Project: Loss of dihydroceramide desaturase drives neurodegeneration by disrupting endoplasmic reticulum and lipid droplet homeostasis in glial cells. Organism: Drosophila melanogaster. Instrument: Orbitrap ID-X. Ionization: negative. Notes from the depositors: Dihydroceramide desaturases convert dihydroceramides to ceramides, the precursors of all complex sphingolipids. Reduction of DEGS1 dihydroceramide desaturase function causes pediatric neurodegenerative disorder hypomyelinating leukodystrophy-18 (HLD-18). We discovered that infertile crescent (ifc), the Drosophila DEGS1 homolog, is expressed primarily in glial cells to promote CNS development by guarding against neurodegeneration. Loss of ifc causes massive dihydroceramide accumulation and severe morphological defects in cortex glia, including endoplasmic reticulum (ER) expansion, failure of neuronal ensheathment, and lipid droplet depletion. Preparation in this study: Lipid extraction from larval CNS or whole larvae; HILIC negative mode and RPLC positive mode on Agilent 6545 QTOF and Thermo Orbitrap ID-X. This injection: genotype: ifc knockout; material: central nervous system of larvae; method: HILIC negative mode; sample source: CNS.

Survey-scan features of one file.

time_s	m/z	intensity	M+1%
516	153.030	2.8e3	-
516	86.025	2.5e3	-
516	237.871	2.5e3	-
516	238.870	2.4e3	-
516	234.872	2.3e3	-
516	133.014	2.2e3	-
516	239.871	2.1e3	-
516	156.895	1.9e3	-
516	101.061	1.8e3	-
518	112.052	8.4e3	-
518	154.947	5.7e3	-
518	171.067	5.2e3	-
518	125.036	4.9e3	-
518	162.031	4.7e3	-
518	442.018	4.0e3	-
518	154.026	3.5e3	-
518	112.004	2.8e3	-
518	81.046	2.4e3	-
518	107.050	2.3e3	-
518	73.029	2.3e3	-
518	127.897	2.2e3	-
518	117.046	2.2e3	-
518	158.047	1.9e3	-
520	83.025	2.5e4	-
520	91.030	2.4e4	-
520	114.020	1.1e4	-
520	124.040	3.5e3	-
520	188.939	3.0e3	-
520	105.046	2.7e3	-
520	134.036	2.1e3	-
520	228.932	2.1e3	-
522	173.494	4.6e3	-
522	141.030	4.2e3	-
522	143.035	2.9e3	-
522	98.967	2.8e3	-
522	130.931	2.6e3	-
522	146.966	2.4e3	-
522	87.003	1.9e3	-
524	157.052	1.3e4	-
524	96.969	9.8e3	-
524	95.025	7.9e3	-
524	144.057	3.2e3	-
524	123.056	2.6e3	-
524	135.020	2.2e3	-
524	85.004	2.0e3	-
524	143.071	2.0e3	-
526	68.014	1.5e4	-
526	134.047	1.2e4	-
526	125.900	5.6e3	-
526	283.259	5.0e3	-
526	148.052	4.3e3	-
526	118.041	4.1e3	-
526	164.072	4.0e3	-
526	155.046	3.9e3	-
526	139.051	2.9e3	-
526	74.993	2.4e3	-
526	171.139	2.3e3	-
527	293.176	7.7e3	-
527	138.031	7.3e3	-
527	128.034	6.6e3	-
527	117.019	4.9e3	-
527	93.019	4.3e3	-
527	132.057	3.3e3	-
527	122.036	2.7e3	-
527	86.025	2.5e3	-
527	176.046	2.5e3	-
527	99.045	1.9e3	-
529	159.031	7.6e3	-
529	114.936	7.4e3	-
529	132.020	5.7e3	-
529	171.068	4.9e3	-
529	111.056	3.7e3	-
529	154.942	3.4e3	-
529	115.040	3.3e3	-
529	196.867	2.4e3	-
529	143.108	2.2e3	-
529	155.036	2.2e3	-
529	146.036	2.1e3	-
529	316.898	2.0e3	-
529	164.046	2.0e3	-
529	160.051	1.9e3	-
529	160.015	1.9e3	-
529	181.072	1.8e3	-
529	171.031	1.8e3	-
531	147.030	4.1e3	-
531	142.041	3.6e3	-
531	162.982	3.3e3	-
531	112.004	3.2e3	-
531	258.913	3.1e3	-
531	94.030	2.9e3	-
531	122.025	2.7e3	-
531	129.030	2.6e3	-
531	162.067	2.2e3	-
533	111.020	6.3e3	-
533	117.928	2.8e3	-
533	81.046	2.7e3	-
533	151.051	2.3e3	-
533	277.129	2.2e3	-
533	104.035	1.9e3	-
535	90.010	1.6e4	-
535	93.035	2.6e3	-
535	156.041	2.1e3	-
537	73.029	1.9e3	-
539	83.025	2.5e4	5
539	88.004	5.5e3	-
539	157.123	5.3e3	-
539	107.025	5.2e3	-
539	100.040	3.3e3	-
539	120.057	3.2e3	-
539	94.030	3.0e3	-
539	105.046	2.5e3	-
541	98.025	2.4e4	5
541	134.047	1.2e4	-
541	137.036	5.1e3	-
541	283.259	4.8e3	-
541	102.056	4.7e3	-
541	102.020	4.7e3	-
541	142.041	3.6e3	-
541	111.056	3.4e3	-
541	112.040	3.3e3	-
541	360.971	3.2e3	-
541	117.929	3.0e3	-
541	132.057	3.0e3	-
541	143.035	2.9e3	-
541	115.040	2.6e3	-
541	111.009	2.0e3	-
543	168.991	4.2e3	-
543	87.045	3.3e3	-
543	514.953	2.9e3	-
543	136.040	2.9e3	-
543	122.036	2.6e3	-
543	103.015	2.0e3	-
543	143.071	2.0e3	-
543	185.082	1.9e3	-
543	129.030	1.9e3	-
545	76.970	4.4e3	-
545	124.040	3.7e3	-
545	139.051	3.0e3	-
545	165.030	2.5e3	-
545	127.015	2.2e3	-
547	93.019	4.4e3	-
547	160.025	3.9e3	-
547	129.056	3.6e3	-
547	171.103	3.5e3	-
547	294.916	3.0e3	-
547	199.170	2.1e3	-
548	93.000	6.0e3	-
548	160.015	1.9e3	-
548	470.881	1.9e3	-
550	129.019	3.5e3	-
550	141.030	3.2e3	-
550	155.046	3.0e3	-
550	162.031	2.6e3	-
552	91.030	2.4e4	-
552	91.029	5.3e3	-
552	135.945	3.5e3	-
552	147.030	3.1e3	-
552	170.997	3.0e3	-
552	156.941	2.5e3	-
552	103.015	2.4e3	-
554	74.025	2.5e4	-
554	255.229	1.1e4	-
554	88.040	1.0e4	12
554	114.056	7.2e3	-
554	142.051	5.3e3	-
554	196.936	3.8e3	-
554	93.035	2.7e3	-
554	122.025	2.3e3	-
554	131.035	2.2e3	-
554	132.056	2.1e3	-
554	127.897	2.0e3	-
556	78.959	8.0e3	-
556	97.040	6.5e3	-
556	117.019	4.4e3	-
556	106.041	4.2e3	-
556	171.103	3.3e3	-
556	158.036	3.0e3	-
556	74.994	2.8e3	-
556	85.004	2.1e3	-
558	133.041	4.1e3	-
558	110.025	3.2e3	-
558	123.056	2.8e3	-
558	127.015	2.1e3	-
558	129.038	1.9e3	-
560	135.045	8.6e3	-
560	75.009	4.5e3	-
560	94.979	3.2e3	-
560	105.046	2.9e3	-
560	112.004	2.6e3	-
560	154.026	2.5e3	-
560	414.859	2.5e3	-
560	86.025	2.3e3	-
560	199.170	1.9e3	-
562	124.040	3.4e3	-
562	108.020	3.3e3	-
562	112.040	3.2e3	-
562	94.030	2.7e3	-
562	170.036	2.3e3	-
562	106.964	2.0e3	-
562	153.030	1.9e3	-
564	272.934	3.6e3	-
564	76.970	3.6e3	-
564	196.935	3.3e3	-
564	158.950	2.7e3	-
564	107.050	2.5e3	-
564	150.056	2.4e3	-
564	103.015	2.4e3	-
564	132.056	2.0e3	-
564	101.061	2.0e3	-
566	116.072	1.1e4	-
566	326.845	8.0e3	-
566	125.900	5.3e3	-
566	93.019	4.4e3	-
566	144.020	3.4e3	-
566	116.934	3.2e3	-
566	115.051	2.9e3	-
566	136.040	2.9e3	-
566	127.051	2.9e3	-
566	73.029	2.2e3	-
566	130.931	2.1e3	-
568	88.004	4.1e3	-
568	100.040	3.3e3	-
568	144.057	2.9e3	-
568	154.026	2.7e3	-
568	93.035	2.5e3	-
568	346.835	1.8e3	-
568	157.087	1.8e3	-
570	548.868	7.8e3	-
570	133.041	4.3e3	-
570	130.051	4.1e3	-
570	392.877	3.6e3	-
570	212.913	2.5e3	-
570	209.009	2.4e3	-
570	139.051	2.4e3	-
570	158.082	2.1e3	-
570	127.015	1.9e3	-
570	350.913	1.8e3	-
570	85.004	1.8e3	-
571	148.051	3.2e3	-
571	116.934	2.8e3	-
571	115.040	2.6e3	-
571	132.057	2.5e3	-
571	106.965	1.9e3	-
573	110.025	2.9e3	-
573	117.929	2.6e3	-
573	153.030	1.9e3	-
575	99.926	4.0e3	-
575	116.927	3.7e3	-
575	274.882	3.3e3	-
575	154.026	2.6e3	-
575	123.056	2.5e3	-
575	84.020	1.9e3	-
577	91.030	2.2e4	-
577	148.040	9.9e3	-
577	108.020	3.2e3	-
577	170.997	3.1e3	-
577	93.008	3.1e3	-
577	158.036	3.0e3	-
577	139.051	2.5e3	-
577	327.845	2.3e3	-
577	137.940	2.2e3	-
577	103.015	2.1e3	-
577	297.244	2.0e3	-
577	113.024	1.9e3	-
577	144.066	1.8e3	-
579	255.229	9.3e3	-
579	157.123	5.1e3	-
579	74.994	2.8e3	-
579	144.057	2.6e3	-
579	81.046	2.5e3	-
579	135.056	2.1e3	-
579	326.347	2.0e3	-
581	127.051	3.2e3	-
581	138.935	3.0e3	-
581	327.346	2.9e3	-
581	107.050	2.7e3	-
581	110.036	2.1e3	-
583	98.025	2.3e4	-
583	135.945	5.2e3	-
583	107.934	4.2e3	-
583	129.056	3.1e3	-
583	85.029	2.9e3	-
583	103.015	2.7e3	-
583	147.030	2.6e3	-
583	86.025	2.5e3	-
583	134.061	1.9e3	-
585	176.961	4.3e3	-
585	118.041	3.4e3	-
585	170.997	3.3e3	-
585	93.035	3.0e3	-
585	115.051	2.3e3	-
585	127.015	2.1e3	-
587	94.980	2.5e4	-
587	194.906	1.1e4	-
587	116.025	5.5e3	-
587	107.025	4.9e3	-
587	87.045	3.3e3	-
587	144.020	3.0e3	-
587	157.949	2.7e3	-
587	162.030	2.7e3	-
587	131.091	1.9e3	-
589	86.975	1.4e4	-
589	138.031	4.7e3	-
589	96.009	4.5e3	-
589	171.102	2.4e3	-
589	162.067	1.9e3	-
591	88.040	1.0e4	-
591	99.019	8.3e3	-
591	112.984	6.0e3	-
591	96.959	5.3e3	-
591	142.051	5.2e3	-
591	173.494	4.6e3	-
591	86.974	3.3e3	-
591	154.942	3.2e3	-
591	129.056	2.8e3	-
591	160.015	2.1e3	-
593	96.970	2.3e4	-
593	78.959	7.1e3	-
593	136.052	3.8e3	-
593	85.029	3.3e3	-
593	139.051	2.9e3	-
593	154.026	2.8e3	-
593	142.041	2.8e3	-
593	86.025	2.7e3	-
593	110.025	2.6e3	-
593	167.036	2.5e3	-
593	122.036	2.4e3	-
593	127.897	2.1e3	-
593	72.993	1.8e3	-
594	83.025	2.5e4	-
594	234.924	2.2e4	-
594	214.937	2.2e4	-
594	97.040	5.6e3	-
594	125.036	4.2e3	-
594	164.072	3.7e3	-
594	112.040	3.0e3	-
594	105.046	2.7e3	-
594	147.030	2.6e3	-
594	93.035	2.5e3	-
594	162.031	2.1e3	-
594	155.036	2.0e3	-
594	108.045	1.9e3	-
594	272.924	1.8e3	-
596	526.886	9.8e3	-
596	176.961	5.4e3	-
596	106.041	4.2e3	-
596	124.040	3.7e3	-
596	143.035	3.5e3	-
596	184.985	2.9e3	-
596	112.004	2.8e3	-
596	107.050	2.7e3	-
596	165.030	2.5e3	-
598	157.123	4.4e3	-
600	94.030	2.7e3	-
600	150.056	2.2e3	-
600	199.170	2.1e3	-
600	146.025	2.0e3	-
602	109.041	4.8e3	-
602	196.976	3.6e3	-
602	111.056	3.2e3	-
602	123.056	2.9e3	-
602	98.967	2.9e3	-
602	115.040	2.9e3	-
602	127.015	2.3e3	-
602	416.867	2.1e3	-
602	135.945	2.0e3	-
604	91.030	2.1e4	-
604	132.020	6.0e3	-
604	97.040	5.3e3	-
604	125.900	5.3e3	-
604	141.030	3.7e3	-
604	127.051	3.5e3	-
604	112.004	3.4e3	-
604	76.970	3.0e3	-
604	252.934	3.0e3	-
604	100.040	2.9e3	-
604	94.991	2.6e3	-
604	184.986	2.6e3	-
604	99.045	1.9e3	-
606	133.041	4.4e3	-
606	164.072	4.3e3	-
606	118.041	3.7e3	-
606	336.845	3.2e3	-
606	200.953	3.0e3	-
606	154.026	2.9e3	-
606	115.051	2.3e3	-
608	327.840	7.2e3	-
608	157.123	4.6e3	-
608	130.051	3.7e3	-
608	155.046	2.7e3	-
608	187.098	2.3e3	-
608	146.024	1.9e3	-
608	162.031	1.9e3	-
610	99.926	1.1e4	-
610	116.927	9.2e3	-
610	129.056	3.2e3	-
610	172.958	3.1e3	-
610	108.020	3.0e3	-
610	154.947	2.9e3	-
610	122.036	2.5e3	-
